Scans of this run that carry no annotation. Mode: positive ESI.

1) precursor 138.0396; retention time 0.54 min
55.9347 13
56.9425 15
56.9651 590
60.9579 36
67.0543 32
72.9372 13
81.0699 36
84.0808 16
84.9597 999
90.9475 77
91.0540 14
92.0579 12
93.0700 12
95.0491 13
95.0855 42
97.0649 14
97.9912 44
100.0244 45
102.0221 13
102.9702 188
103.0239 41
109.0648 36
110.0603 32
114.9710 18
115.0240 215
116.0021 11
118.0353 11
118.9426 11
119.9873 15
120.0321 12
120.9805 35
121.0279 19
127.0080 14
128.9505 55
133.0344 554
134.0358 11

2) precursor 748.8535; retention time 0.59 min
80.9478 200
82.9449 81
90.9766 163
96.9217 999
98.9188 346
106.9506 109
112.8957 461
114.8931 310
116.8913 35
122.9243 46
158.9636 95
174.9382 50
206.8937 53
208.8911 17
214.8358 36
216.9225 316
218.9194 129
222.8675 247
224.8645 228
226.9512 84
232.8964 774
234.8936 295
240.8380 15
242.9254 79
244.8704 51
272.7938 55
280.8265 38
282.8238 124
302.8284 133
304.8247 43
312.8576 100
314.8543 43
322.8876 16
334.7776 16
340.7831 16
360.7870 18

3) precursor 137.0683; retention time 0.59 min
62.9819 451
85.9834 32
88.9975 131
90.9476 74
96.9218 40
104.9923 999
119.0087 37
137.0684 702

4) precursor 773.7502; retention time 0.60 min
80.9478 104
82.9450 60
90.9766 40
96.9217 462
98.9189 194
112.8957 999
114.8930 365
116.8910 63
122.9246 17
196.8651 17
198.8612 16
206.8939 64
208.8905 54
212.8378 17
216.9224 103
218.9203 15
222.8681 48
224.8638 19
232.8962 16
234.8931 13
240.8372 13
254.8238 18
256.8197 59
258.8182 18
266.8484 38
270.7977 70
272.7950 86
274.7920 41
280.8270 19
282.8229 14
286.7717 64
288.7679 79
302.8284 22
318.8029 42
429.7820 13
672.8762 14

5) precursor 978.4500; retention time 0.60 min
80.9479 79
94.8555 41
96.9217 897
98.9189 385
112.8957 999
114.8930 562
115.0833 45
189.9215 40
222.8672 47
254.8234 75
256.8198 204
258.8162 84
270.7971 89
272.7948 84
274.7913 68
281.1794 44
341.6893 50
392.7045 67
742.1292 43

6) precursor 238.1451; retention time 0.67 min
70.0651 15
72.0444 16
72.9372 56
73.0285 13
85.0287 29
87.0438 18
89.9400 20
90.9477 60
98.0601 30
102.9478 19
107.9504 53
115.9555 16
116.0706 21
116.9630 13
125.9612 52
131.9504 20
132.9584 22
133.9662 60
145.9659 124
149.0130 22
149.9616 126
151.9766 97
163.9763 191
164.9843 150
165.9921 29
166.0607 30
174.1024 18
177.9923 999
178.9951 22
179.9717 31
189.9914 23
191.0222 38
192.0870 57
192.1230 25
202.1065 16
208.0028 56

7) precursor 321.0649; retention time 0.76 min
131.0020 13
149.0119 44
154.9421 11
154.9820 35
172.9527 37
172.9925 33
180.9978 14
199.0076 151
211.0082 144
223.0102 24
228.0227 28
228.9801 759
229.0181 999
241.0225 11
246.9840 429
247.0298 25
270.0017 13
302.1250 11

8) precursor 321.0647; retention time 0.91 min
149.0121 33
154.9820 37
172.9521 25
172.9923 33
180.9968 13
199.0080 160
209.0599 11
211.0079 170
221.0105 15
222.0132 41
223.0108 59
228.0220 52
228.9764 293
229.0182 999
241.0225 11
246.9793 277
247.0290 37

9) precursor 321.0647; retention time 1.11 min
131.0020 10
135.1169 10
149.0120 47
154.9817 39
172.9926 35
180.9972 16
199.0079 165
211.0078 172
228.0226 38
228.9760 239
229.0182 999
246.9785 358
247.0289 13

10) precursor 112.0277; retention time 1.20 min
56.9651 151
57.0338 40
66.0045 12
74.9753 22
75.0097 161
75.0441 19
81.0097 13
84.0150 999
90.0150 58
93.0202 873
99.0203 40
102.0255 18
112.0278 24

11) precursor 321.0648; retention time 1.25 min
149.0121 36
154.9821 34
172.9922 36
180.9962 10
199.0077 111
211.0077 154
228.0222 41
228.9720 221
229.0183 999
246.9788 308
247.0294 34
264.9888 12

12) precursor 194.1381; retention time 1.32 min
57.0335 26
58.0654 24
72.9372 24
89.0599 37
90.9474 17
93.0703 18
108.9609 19
109.1012 42
109.9588 120
112.0283 21
112.9907 35
116.9634 106
117.9658 35
126.0144 20
131.0015 239
133.1018 21
134.9738 24
135.0440 155
144.9580 23
146.9738 26
147.9763 24
148.0754 186
148.9892 141
149.0121 492
149.0598 26
149.9919 207
150.9901 115
153.0407 81
153.9485 20
164.9843 599
165.9867 999
166.9846 302
167.0224 126
169.0007 16
172.0280 24
177.0070 195

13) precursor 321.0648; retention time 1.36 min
80.0271 10
120.1038 11
131.0011 11
149.0127 20
154.9822 59
164.9846 18
172.9920 19
199.0080 182
209.0604 48
211.0074 136
221.0101 105
228.0226 25
228.9685 177
229.0182 999
235.0752 26
246.9787 271
247.0293 21
247.0757 48
265.0858 22

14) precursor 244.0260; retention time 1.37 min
116.9633 24
128.0705 22
128.9634 19
134.9736 17
146.9738 28
158.9806 37
164.9847 108
172.9897 18
188.9243 17
202.9700 24
202.9996 130
214.9404 28
218.9943 22
221.0105 999
226.0351 27
244.0233 29

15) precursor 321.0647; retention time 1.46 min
86.0985 12
121.1015 13
149.0122 25
154.9817 21
164.9843 17
172.9919 17
180.9972 11
199.0078 168
211.0085 105
221.0108 160
228.0222 16
228.9684 171
229.0184 999
246.9791 280
247.0304 15
270.9711 12
294.0121 12

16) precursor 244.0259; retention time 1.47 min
116.9634 26
128.0705 12
134.9738 22
146.9742 11
158.9807 46
164.9844 153
172.9903 10
173.0923 40
190.9996 10
198.1128 13
202.9704 21
202.9995 123
205.0162 11
210.9902 10
214.9402 24
218.9948 23
221.0105 999
226.0343 13
244.0265 33

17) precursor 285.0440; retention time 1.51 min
57.0702 50
71.0852 23
81.0696 16
95.0853 17
109.1011 21
123.1171 16
149.1321 15
152.0568 29
154.9819 26
164.9848 83
180.9981 21
191.0498 22
192.9800 25
203.0010 20
209.0599 67
211.0075 136
211.0549 157
214.9393 16
216.0090 22
221.0112 266
221.0320 19
225.0227 14
228.0224 50
229.0184 999
235.0761 23
239.0211 19
244.9505 74
247.0752 130
249.0851 15
252.0348 16
254.0386 16
255.0339 555
265.0859 329
267.0340 49
267.0991 15
285.0441 285

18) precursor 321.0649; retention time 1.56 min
141.1023 14
154.9816 21
158.1904 13
164.9838 21
172.9919 22
178.8937 15
199.0077 148
209.0597 31
211.0081 132
221.0103 134
228.0220 57
228.9676 151
229.0184 999
246.9786 244
247.0744 17
261.7679 15

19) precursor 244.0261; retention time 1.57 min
116.9632 28
128.9632 22
134.9737 18
146.9739 27
158.9806 22
164.9843 178
190.9999 18
202.9699 20
202.9999 150
214.9395 20
218.9942 18
221.0105 999
244.0259 25

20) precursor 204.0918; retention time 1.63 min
79.0542 33
81.0004 158
119.0360 30
124.1119 83
145.0076 249
151.0180 68
163.0177 670
181.0285 287
184.0671 40
204.0913 999

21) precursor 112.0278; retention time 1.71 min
56.9651 157
57.0338 30
62.0019 14
70.9418 27
74.9753 18
75.0096 198
75.0440 22
84.0149 999
90.0149 67
93.0202 796
99.0202 35
102.0256 15
112.0277 12

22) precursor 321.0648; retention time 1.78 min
52.0668 13
149.0123 29
154.9818 28
172.9921 26
182.1133 17
199.0080 151
202.9193 19
211.0066 173
228.0221 36
228.9678 201
229.0183 999
245.0332 19
246.9783 290
247.0303 28
262.3214 17

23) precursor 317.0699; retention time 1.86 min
163.0277 15
168.9977 17
187.0074 93
199.0088 16
213.0223 15
219.0535 173
222.0760 38
225.0239 89
235.0260 20
237.0649 141
239.1026 16
240.0868 22
242.0377 52
243.0342 999
269.0507 63
299.1246 17
299.1583 10
317.0710 383

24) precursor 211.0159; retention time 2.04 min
70.9580 28
88.9684 50
95.0853 19
111.9842 83
113.9636 56
121.0646 18
123.0232 34
128.9636 27
131.9742 11
135.0231 115
136.0267 78
137.0273 19
146.9738 919
152.0705 111
153.0339 30
154.0368 30
154.9818 19
164.9844 266
169.9898 999
174.0421 69
175.0433 21
188.0007 82
192.0516 11
193.0971 26

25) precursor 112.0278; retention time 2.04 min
56.9651 169
57.0338 21
70.9419 31
71.0070 14
74.9754 16
75.0097 146
75.0441 10
84.0150 999
90.0150 58
93.0202 732
99.0202 41
112.0279 19

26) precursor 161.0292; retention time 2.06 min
57.0338 19
72.0808 39
72.9371 73
82.9699 10
84.0152 14
90.9477 44
100.1116 18
101.0064 11
103.0237 101
105.0090 16
105.0699 36
111.0090 125
112.0279 103
113.9637 325
115.0863 17
117.0692 13
119.0163 10
119.0851 18
120.0143 174
121.0338 58
131.0186 24
131.9743 106
133.0345 813
133.0645 105
133.1009 15
138.0337 18
140.0414 134
141.9208 13
141.9585 51
142.0863 15
143.0192 11
146.9741 47
149.0463 12
151.0451 262
156.0507 46
161.0294 999

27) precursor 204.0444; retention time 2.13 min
79.0542 13
81.0004 88
86.0600 13
107.0857 14
121.9578 58
124.1118 43
125.0027 14
133.0078 39
144.0655 13
144.1015 23
145.0075 295
151.0178 75
162.0307 36
163.0179 999
168.0649 20
181.0285 420
186.0340 22
186.1120 14

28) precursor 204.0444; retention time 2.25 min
79.0541 13
81.0004 77
97.0077 23
98.0600 25
106.9920 13
121.9578 55
124.1121 43
125.0025 22
133.0077 44
135.0228 11
139.9826 12
140.0703 41
140.1069 32
144.0653 30
145.0075 316
151.0182 79
158.1175 69
162.0309 39
163.0178 999
181.0287 433
186.0582 59
186.0751 12
186.1125 27

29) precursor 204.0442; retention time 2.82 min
81.0005 56
97.0073 16
121.9578 122
124.1118 23
125.0021 16
133.0075 47
135.0229 15
137.0383 17
139.9685 17
139.9819 51
145.0075 324
151.0180 85
162.0306 25
163.0179 999
181.0286 439
186.0338 21
204.0440 18

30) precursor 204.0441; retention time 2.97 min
81.0005 54
97.0075 18
106.9919 16
121.9577 135
124.1117 23
125.0024 19
133.0077 43
135.0229 10
139.9681 25
139.9819 51
145.0075 345
151.0180 91
158.0600 24
162.0309 28
163.0179 999
181.0286 466
186.0547 25
204.0443 19

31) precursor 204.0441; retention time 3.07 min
81.0005 47
97.0074 11
121.9577 138
124.1116 28
125.0024 27
133.0074 42
139.9692 15
139.9819 65
145.0075 373
151.0181 90
162.0306 21
163.0179 999
181.0285 473
186.0340 21
204.0444 22

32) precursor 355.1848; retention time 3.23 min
69.0699 9
79.0951 7
84.0805 14
86.0963 10
93.0700 10
107.9773 8
111.0804 9
130.0645 12
134.0263 8
150.0546 43
152.0704 37
157.0608 15
163.0859 15
164.0703 9
207.0748 9
218.8678 10
225.0859 37
259.0487 9
275.1166 11
281.1267 33
282.1314 13
291.1699 130
308.8994 46
309.1802 310
337.1272 9
337.1713 36
355.1837 999

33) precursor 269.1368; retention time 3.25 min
69.0700 65
81.0699 265
85.0649 231
93.0698 57
95.0491 179
95.0855 116
97.0648 123
100.0756 112
105.0697 62
107.0853 51
109.0648 383
111.0804 64
123.0444 60
125.0961 452
127.0753 909
136.0620 63
137.0594 269
144.0808 65
145.1011 158
149.0122 134
153.0545 53
163.1113 62
173.0958 60
177.0076 252
187.1113 244
191.1066 229
205.1216 270
209.1159 252
215.1062 135
228.2316 62
228.9778 127
229.0183 106
233.1168 160
250.1444 61
251.1272 208
269.1354 999

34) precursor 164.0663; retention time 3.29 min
56.9651 13
80.9314 14
82.0137 170
93.0698 13
97.0077 12
100.0242 999
101.0251 13
105.0334 153
106.0366 18
112.0278 14
115.0865 167
118.0348 325
118.0860 16
121.9577 117
123.0399 105
123.9547 95
131.0014 39
132.0497 23
133.0077 11
135.1167 20
136.0755 13
137.0963 11
139.9683 18
139.9820 35
141.0508 41
141.9654 12
145.0077 27
145.1008 13
149.0120 74
151.0183 16
164.0690 41

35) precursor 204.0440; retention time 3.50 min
81.0004 36
97.0074 21
121.9577 182
124.1119 25
125.0025 22
133.0073 43
139.9691 41
139.9816 59
145.0074 336
151.0182 87
158.1172 10
162.0307 25
163.0178 999
181.0284 410
186.0341 33
204.0442 26

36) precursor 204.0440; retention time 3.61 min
81.0003 44
97.0075 11
121.9578 249
124.1120 22
125.0023 19
133.0076 38
139.9685 26
139.9819 88
145.0074 354
151.0180 80
162.0307 26
163.0178 999
163.0394 33
181.0284 430
186.0336 26
192.1162 19
204.0446 25

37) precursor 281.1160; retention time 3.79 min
81.0697 12
84.9594 25
95.0850 18
107.0490 691
107.0851 8
109.0641 9
109.1007 9
119.0850 10
121.0281 7
121.0647 10
121.1009 8
131.0485 10
133.0647 309
135.0797 9
145.0646 138
159.0796 31
161.0595 191
175.0748 33
187.0751 367
199.0387 63
205.1217 11
209.0941 17
217.0490 171
219.0804 59
221.0949 8
235.1116 38
237.0909 72
239.1062 152
240.0773 7
245.0941 10
245.1161 9
253.1207 19
263.0688 45
263.1055 396
263.1628 26
281.1147 999

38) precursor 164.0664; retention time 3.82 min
56.9651 17
82.0137 171
100.0242 999
105.0334 114
106.0369 17
112.0281 16
115.0865 226
118.0348 332
118.0650 14
121.9578 113
123.0401 127
123.9546 60
131.0014 35
132.0491 29
139.9685 20
139.9820 19
141.0507 53
145.0074 13
149.0120 109
164.0702 20

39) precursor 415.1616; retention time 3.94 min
100.0755 30
107.0862 12
121.1015 10
227.0587 113
245.0694 999
263.0798 675
268.0847 53
286.0962 30
415.1649 67

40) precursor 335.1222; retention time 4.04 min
69.0699 841
81.0700 57
82.1143 37
85.0648 47
93.0697 36
95.0856 72
97.0648 149
107.0853 44
109.0650 56
109.1014 55
119.0853 36
121.1010 42
123.1169 53
133.1006 50
137.0597 38
138.0556 49
140.0711 38
147.1167 66
150.0547 999
166.0499 177
166.0862 52
174.1283 47
175.1118 46
190.1213 50
200.1071 37
202.1222 157
218.1172 454
228.1013 132
246.1122 275
271.1075 55
273.1248 45
287.1015 69
289.1171 108
299.1029 102
317.1120 242
317.1729 45

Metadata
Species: Equus quagga boehmi
Mass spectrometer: Q Exactive
Study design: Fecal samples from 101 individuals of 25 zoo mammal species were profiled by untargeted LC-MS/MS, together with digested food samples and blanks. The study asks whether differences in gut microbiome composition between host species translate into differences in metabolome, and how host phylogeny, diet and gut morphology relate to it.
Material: feces
Method: LC-MS/MS, Q Exactive, DDA
Extract: 50% methanol
Data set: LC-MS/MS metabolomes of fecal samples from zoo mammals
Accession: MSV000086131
